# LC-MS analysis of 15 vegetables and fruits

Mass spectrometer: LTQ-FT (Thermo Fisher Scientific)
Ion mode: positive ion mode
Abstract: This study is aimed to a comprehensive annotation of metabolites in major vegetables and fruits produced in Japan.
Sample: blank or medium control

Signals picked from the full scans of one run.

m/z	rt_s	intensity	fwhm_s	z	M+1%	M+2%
500.271	6124	4.5e3	166	-	-	-
712.471	6124	4.0e3	57	-	-	-
584.329	6124	3.7e3	20	-	-	-
681.604	6126	5.6e3	98	-	-	-
1254.157	6126	5.1e3	72	-	-	-
749.680	6126	4.9e3	142	-	-	-
666.626	6126	3.4e3	11	-	-	-
717.535	6126	3.2e3	19	-	-	-
1250.063	6126	3.1e3	79	-	-	-
689.578	6126	3.1e3	22	-	-	-
646.588	6128	5.7e3	114	-	-	-
377.326	6128	5.4e3	24	-	-	-
394.353	6128	4.3e3	20	-	-	-
1278.185	6128	3.8e3	35	1	93	-
940.876	6128	3.8e3	22	-	-	-
541.485	6128	3.6e3	50	-	-	-
1380.833	6130	8.1e3	15	-	-	-
502.144	6130	7.4e3	11	-	-	-
789.073	6130	7.1e3	11	-	-	-
840.141	6130	7.0e3	283	-	-	-
920.578	6130	5.7e3	17	-	-	-
963.529	6130	5.1e3	313	-	-	-
642.577	6130	5.0e3	68	-	-	-
776.233	6130	3.9e3	35	-	-	-
556.297	6130	3.9e3	148	-	-	-
424.254	6130	3.6e3	48	-	-	-
665.434	6130	3.4e3	20	-	-	-
674.902	6132	6.4e3	296	-	-	-
565.372	6132	5.8e3	101	-	-	-
849.767	6132	5.7e3	17	-	-	-
436.306	6132	5.3e3	35	-	-	-
1286.082	6132	4.6e3	59	-	-	-
937.816	6132	4.5e3	66	-	-	-
528.302	6132	4.0e3	211	-	-	-
640.589	6132	3.6e3	22	-	-	-
486.291	6132	3.6e3	50	-	-	-
1265.136	6135	8.2e3	112	-	-	-
1289.177	6135	7.7e3	90	-	-	-
694.497	6135	5.3e3	55	1	56	-
849.061	6135	3.9e3	74	-	-	-
673.010	6135	3.9e3	113	-	-	-
1326.148	6135	3.4e3	35	-	-	-
267.268	6137	6.4e3	20	-	-	-
614.038	6137	5.5e3	233	-	-	-
1129.400	6137	5.1e3	63	-	-	-
612.297	6137	4.5e3	307	-	-	-
643.546	6137	4.2e3	129	-	-	-
461.384	6137	3.9e3	61	-	-	-
696.476	6137	3.8e3	26	-	-	-
707.586	6137	3.8e3	68	-	-	-
671.584	6137	3.2e3	20	-	-	-
663.455	6139	6.5e3	50	1	57	-
542.318	6139	5.1e3	50	-	-	-
666.621	6139	3.7e3	26	-	-	-
666.560	6141	7.2e3	96	-	-	-
789.061	6141	5.8e3	15	-	-	-
695.640	6141	5.6e3	55	-	-	-
940.863	6141	4.6e3	92	-	-	-
666.626	6141	3.9e3	30	-	-	-
460.292	6141	3.5e3	24	-	-	-
746.313	6141	3.2e3	19	-	-	-
596.581	6143	7.6e3	90	1	54	-
267.268	6143	7.5e3	26	-	-	-
720.564	6143	7.0e3	48	-	-	-
612.558	6143	4.1e3	48	-	-	-
427.378	6143	4.0e3	74	-	-	-
568.548	6143	3.8e3	44	-	-	-
198.185	6143	3.8e3	20	-	-	-
675.558	6143	3.5e3	18	-	-	-
380.944	6145	7.2e3	20	-	-	-
789.090	6145	7.1e3	24	-	-	-
699.597	6145	6.3e3	102	-	-	-
584.329	6145	3.9e3	18	-	-	-
1287.085	6145	3.8e3	70	-	-	-
1311.121	6145	3.1e3	20	-	-	-
651.631	6148	6.9e3	18	-	-	-
698.613	6148	5.9e3	89	-	-	-
677.443	6148	5.2e3	105	-	-	-
334.765	6148	3.4e3	35	-	-	-
343.267	6148	3.4e3	31	-	-	-
979.872	6148	3.4e3	15	-	-	-
954.863	6150	6.9e3	39	-	-	-
830.599	6150	5.1e3	108	-	-	-
644.511	6150	4.7e3	72	-	-	-
938.822	6150	4.0e3	59	-	-	-
572.328	6150	3.4e3	26	-	-	-
663.455	6152	6.7e3	37	-	-	-
1266.137	6152	5.8e3	96	-	-	-
1014.867	6152	3.9e3	28	-	-	-
1227.417	6152	3.9e3	28	-	-	-
315.636	6152	3.4e3	20	-	-	-
595.344	6152	3.4e3	20	-	-	-
519.210	6152	3.4e3	87	-	-	-
675.325	6154	7.3e3	333	-	-	-
341.251	6154	4.9e3	44	-	-	-
356.363	6154	4.8e3	18	-	-	-
1112.779	6154	4.4e3	11	-	-	-
496.422	6154	4.2e3	13	-	-	-
544.297	6154	4.2e3	28	-	-	-
482.261	6154	4.0e3	44	-	-	-
488.271	6154	3.4e3	59	-	-	-
940.878	6154	3.3e3	24	-	-	-
438.269	6154	3.2e3	24	-	-	-
380.937	6156	6.7e3	15	-	-	-
517.716	6156	6.1e3	305	-	-	-
960.957	6156	5.1e3	233	-	-	-
428.249	6156	3.9e3	210	-	-	-
595.288	6156	3.9e3	28	-	-	-
616.479	6156	3.7e3	113	-	-	-
688.377	6156	3.4e3	33	-	-	-
611.085	6156	3.3e3	46	-	-	-
684.615	6158	4.5e3	85	-	-	-
673.429	6158	4.3e3	203	-	-	-
733.508	6158	3.3e3	42	-	-	-
628.552	6158	3.2e3	87	-	-	-
736.436	6161	8.1e3	20	-	-	-
380.925	6161	6.9e3	20	-	-	-
253.086	6161	6.4e3	33	-	-	-
409.140	6161	6.4e3	13	-	-	-
590.391	6161	5.1e3	61	-	-	-
712.646	6161	4.0e3	148	-	-	-
600.485	6161	3.9e3	126	-	-	-
831.604	6161	3.3e3	17	-	-	-
380.931	6163	7.9e3	22	-	-	-
409.148	6163	7.7e3	17	-	-	-
502.133	6163	7.5e3	17	-	-	-
664.607	6163	6.9e3	22	-	-	-
638.574	6163	4.9e3	48	-	-	-
502.287	6163	4.7e3	198	-	-	-
568.192	6163	4.4e3	11	-	-	-
422.239	6163	4.0e3	144	-	-	-
890.551	6163	4.0e3	31	-	-	-
462.270	6163	3.5e3	26	-	-	-
356.358	6163	3.5e3	41	-	-	-
359.327	6163	3.4e3	31	-	-	-
470.260	6163	3.4e3	37	-	-	-
383.363	6165	5.9e3	18	-	-	-
665.609	6165	5.8e3	17	-	-	-
849.745	6165	5.7e3	20	-	-	-
618.422	6165	5.4e3	48	-	-	-
558.313	6165	5.0e3	211	-	-	-
682.599	6165	4.1e3	17	-	-	-
584.365	6165	3.4e3	41	-	-	-
656.387	6165	3.2e3	18	-	-	-
630.371	6165	3.2e3	26	-	-	-
326.306	6167	3.5e3	18	-	-	-
536.308	6167	3.1e3	22	-	-	-
468.281	6169	7.3e3	152	-	-	-
512.307	6169	4.1e3	63	-	-	-
830.603	6169	4.0e3	61	-	-	-
821.541	6169	3.2e3	24	-	-	-
675.959	6169	3.2e3	15	-	-	-
440.249	6172	5.1e3	76	-	-	-
408.369	6172	4.0e3	20	-	-	-
784.668	6172	3.2e3	135	-	-	-
198.185	6174	4.3e3	26	-	-	-
560.329	6174	4.0e3	20	-	-	-
526.286	6174	3.3e3	24	-	-	-
812.700	6174	3.1e3	41	-	-	-
789.063	6176	6.5e3	26	-	-	-
338.342	6176	4.9e3	63	-	-	-
249.206	6176	4.4e3	20	-	-	-
409.153	6178	7.2e3	20	-	-	-
380.936	6178	6.2e3	15	-	-	-
424.255	6178	5.8e3	52	-	-	-
628.501	6178	5.4e3	28	-	-	-
1004.249	6178	3.8e3	26	-	-	-
849.059	6178	3.6e3	76	-	-	-
638.376	6178	3.3e3	52	-	-	-
698.595	6178	3.3e3	107	-	-	-
334.761	6178	3.1e3	26	-	-	-
668.600	6180	7.1e3	74	-	-	-
552.304	6180	5.0e3	20	-	-	-
670.599	6180	4.8e3	159	-	-	-
394.244	6180	3.6e3	63	-	-	-
508.313	6183	5.6e3	59	-	-	-
253.086	6183	4.4e3	18	-	-	-
1227.402	6183	4.0e3	22	-	-	-
526.432	6183	3.6e3	15	-	-	-
642.517	6183	3.2e3	17	-	-	-
328.285	6185	7.4e3	30	-	-	-
688.538	6185	3.2e3	22	-	-	-
1118.867	6185	3.2e3	22	-	-	-
544.458	6185	3.1e3	28	-	-	-
663.455	6187	5.1e3	119	-	-	-
584.329	6187	4.3e3	128	-	-	-
470.296	6187	3.7e3	52	-	-	-
624.593	6187	3.3e3	26	-	-	-
484.276	6189	4.5e3	46	-	-	-
696.615	6189	3.8e3	120	-	-	-
406.244	6189	3.7e3	94	-	-	-
576.323	6189	3.6e3	52	-	-	-
652.391	6189	3.3e3	17	-	-	-
426.270	6189	3.2e3	39	-	-	-
1380.812	6191	7.7e3	11	-	-	-
1104.669	6191	7.1e3	26	-	-	-
409.146	6191	6.6e3	24	-	-	-
486.291	6191	5.2e3	81	-	-	-
526.063	6191	3.8e3	20	-	-	-
626.339	6191	3.4e3	72	-	-	-
